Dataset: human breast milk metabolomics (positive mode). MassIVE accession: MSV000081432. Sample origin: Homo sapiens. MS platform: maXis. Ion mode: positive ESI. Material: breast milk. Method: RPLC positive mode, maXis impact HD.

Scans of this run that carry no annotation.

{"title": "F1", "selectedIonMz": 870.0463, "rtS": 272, "masses": [129.102,257.110,120.081,142.086,201.086,562.817,300.156,287.095,110.071,159.078,114.089,301.147,222.116,239.119,316.184,173.126,113.076,527.336], "heights": [100,78,34,30,30,29,25,23,21,21,20,20,18,18,17,17,17,17]}

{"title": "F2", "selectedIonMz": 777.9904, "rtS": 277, "masses": [129.102,120.080,114.091,328.145,84.080,187.144,191.118,110.072,130.108,186.121,159.090,173.127,136.074,142.086,327.160,614.827,300.156,356.241], "heights": [100,64,50,43,33,32,30,29,26,25,25,24,23,23,23,21,21,20]}

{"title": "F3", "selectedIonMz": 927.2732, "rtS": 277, "masses": [129.103,120.080,114.092,257.111,195.084,328.148,84.080,187.142,286.136,142.087,110.071,199.181,367.233,508.311,191.123,201.123,239.150,231.097], "heights": [100,64,37,32,32,31,30,28,24,23,23,22,22,21,20,20,20,20]}

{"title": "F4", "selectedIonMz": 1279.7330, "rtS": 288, "masses": [204.087,138.055,168.067,366.137,186.077,120.081,126.054,512.201,159.089,136.076,274.092,528.185,292.101,1004.717,139.057,144.066,240.136,513.204], "heights": [100,98,66,51,50,24,22,22,20,18,17,16,15,15,15,14,12,12]}

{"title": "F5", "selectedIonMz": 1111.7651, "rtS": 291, "masses": [138.055,204.086,366.138,168.066,136.076,126.053,197.128,129.103,292.102,84.044,186.078,169.133,187.080,159.093,201.141,367.142,512.194,274.093], "heights": [100,73,53,40,37,31,25,16,15,14,14,13,12,11,11,11,11,11]}

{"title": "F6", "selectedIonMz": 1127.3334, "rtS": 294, "masses": [204.087,138.054,120.081,366.140,274.097,186.080,168.068,101.072,129.103,226.117,159.091,226.150,821.267,512.201,136.078,187.143,86.101,888.489], "heights": [100,78,56,52,42,31,31,29,26,26,23,20,20,20,19,19,19,19]}

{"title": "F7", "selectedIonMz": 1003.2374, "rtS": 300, "masses": [211.145,226.119,183.150,136.076,198.125,426.244,408.264,565.315,167.122,227.120,101.073,604.321,325.218,115.084,268.166,277.133,323.170,374.181], "heights": [100,89,59,46,34,33,31,29,29,27,26,26,25,25,24,24,24,24]}

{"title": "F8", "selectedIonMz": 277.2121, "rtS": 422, "masses": [149.024,150.025,121.027,105.070,191.084,96.097,167.033,97.032,157.007,155.086,156.972,118.936,117.072,211.058,87.108,147.996,129.076,190.923], "heights": [100,14,14,8,7,6,6,6,6,6,6,6,5,5,5,5,5,5]}

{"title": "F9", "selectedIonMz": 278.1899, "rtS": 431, "masses": [149.025,150.027,121.031,149.077,135.078,218.107,233.137,113.009,155.083,222.908,163.073,93.035,179.088,217.091,117.074,193.091,201.046,278.188], "heights": [100,13,13,8,8,6,6,6,5,5,5,5,5,5,5,4,4,4]}

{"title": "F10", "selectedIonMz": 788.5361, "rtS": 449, "masses": [184.075,605.549,603.542,604.533,322.922,267.268,205.129,115.074,505.859,161.134,476.942,606.448,106.975,341.294,295.154,185.073,118.981,206.006], "heights": [100,19,18,18,18,16,15,14,13,13,13,13,13,13,13,12,12,12]}

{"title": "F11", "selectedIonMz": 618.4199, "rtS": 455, "masses": [247.207,540.013,121.062,248.205,478.000,177.115,291.232,231.129,455.981,413.974,447.247,285.938,558.013,212.908,122.030,133.083,240.997,242.849], "heights": [100,87,75,63,62,55,49,42,42,36,36,36,36,35,34,33,33,33]}

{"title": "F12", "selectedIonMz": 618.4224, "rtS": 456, "masses": [540.003,247.208,618.417,393.970,165.102,413.970,153.988,373.967,540.127,205.114,291.234,349.968,352.971,253.140,316.938,561.950,147.082,274.945], "heights": [100,55,55,42,37,33,30,30,30,29,29,29,29,27,27,27,27,27]}
